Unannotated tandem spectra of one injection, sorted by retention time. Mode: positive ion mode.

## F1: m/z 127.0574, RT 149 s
(110.071, 47); (85.076, 100); (68.050, 10)

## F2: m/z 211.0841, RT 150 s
(211.084, 100); (180.078, 10); (168.934, 4); (162.112, 45); (144.961, 12); (116.966, 4); (111.083, 4); (59.073, 88); (58.065, 32)

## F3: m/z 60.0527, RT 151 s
(60.053, 100); (54.006, 1)

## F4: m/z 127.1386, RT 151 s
(110.071, 49); (85.076, 100); (68.049, 10)

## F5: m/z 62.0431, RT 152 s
(62.043, 100); (58.896, 2); (56.011, 2); (54.183, 2)

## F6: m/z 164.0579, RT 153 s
(164.058, 100); (153.955, 4); (123.945, 5); (122.036, 12); (105.934, 4); (105.010, 20); (104.026, 28); (90.947, 7); (60.056, 6); (55.935, 9)

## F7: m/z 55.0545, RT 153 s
(55.054, 100); (53.039, 34); (53.003, 15); (51.023, 1)

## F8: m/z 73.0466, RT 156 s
(58.061, 20); (58.055, 3); (57.057, 7); (56.058, 93); (55.054, 100); (54.042, 4); (53.039, 4)

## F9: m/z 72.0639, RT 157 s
(57.058, 30); (56.050, 5); (55.054, 100); (53.039, 4)

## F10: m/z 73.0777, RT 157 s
(58.061, 18); (57.058, 6); (56.058, 100); (55.054, 47); (54.042, 4)

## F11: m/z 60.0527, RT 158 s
(60.053, 100); (54.006, 1)

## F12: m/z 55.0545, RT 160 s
(55.054, 100); (53.039, 40); (53.002, 16); (51.023, 1)

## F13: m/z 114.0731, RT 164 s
(108.958, 16); (91.057, 12); (90.948, 65); (86.071, 3); (73.047, 3); (72.937, 100); (70.065, 11); (68.050, 3)

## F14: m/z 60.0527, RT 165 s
(60.081, 95); (60.053, 100); (60.045, 88); (59.930, 1)

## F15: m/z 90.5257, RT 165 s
(81.000, 4); (73.047, 15); (72.937, 100); (72.081, 22); (71.929, 9); (65.039, 4); (63.000, 4); (61.011, 3); (59.032, 6); (56.965, 4)

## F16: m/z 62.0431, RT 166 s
(62.043, 100); (59.521, 4); (50.478, 3); (50.418, 3)

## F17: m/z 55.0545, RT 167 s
(55.055, 100); (53.039, 35); (53.003, 17)

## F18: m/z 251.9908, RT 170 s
(247.211, 6); (191.959, 100); (152.061, 8); (144.961, 32); (93.125, 9); (83.022, 13); (62.948, 5)

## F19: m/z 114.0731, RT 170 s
(108.958, 18); (91.057, 12); (90.948, 67); (86.071, 3); (72.937, 100)

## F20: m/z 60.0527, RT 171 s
(60.053, 100); (51.801, 1)

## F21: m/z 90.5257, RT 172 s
(81.000, 3); (79.021, 5); (73.047, 20); (72.937, 100); (72.081, 28); (71.929, 7); (65.039, 5); (56.965, 3); (55.935, 3)

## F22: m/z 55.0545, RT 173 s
(55.055, 100); (53.039, 37); (53.003, 18); (51.023, 3)

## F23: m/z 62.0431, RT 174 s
(62.043, 100); (59.521, 5)

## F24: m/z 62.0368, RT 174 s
(62.037, 100); (59.521, 6)

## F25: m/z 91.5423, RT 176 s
(79.021, 14); (73.047, 55); (72.937, 100); (65.039, 13); (62.990, 8); (61.011, 10); (55.935, 6)

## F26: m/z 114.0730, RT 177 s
(108.958, 18); (91.057, 15); (90.948, 65); (86.071, 4); (73.047, 4); (72.937, 100); (72.081, 3)

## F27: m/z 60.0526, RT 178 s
(60.053, 100); (57.674, 1)

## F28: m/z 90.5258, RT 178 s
(73.047, 17); (72.937, 100); (72.081, 19); (71.929, 9)

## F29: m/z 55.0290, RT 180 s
(53.039, 100); (53.003, 45); (51.023, 6)

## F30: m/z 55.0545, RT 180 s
(55.055, 100); (53.039, 37); (53.003, 14); (51.023, 2)

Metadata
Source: Homo sapiens
Method: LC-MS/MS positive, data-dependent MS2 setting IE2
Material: serum
Dataset: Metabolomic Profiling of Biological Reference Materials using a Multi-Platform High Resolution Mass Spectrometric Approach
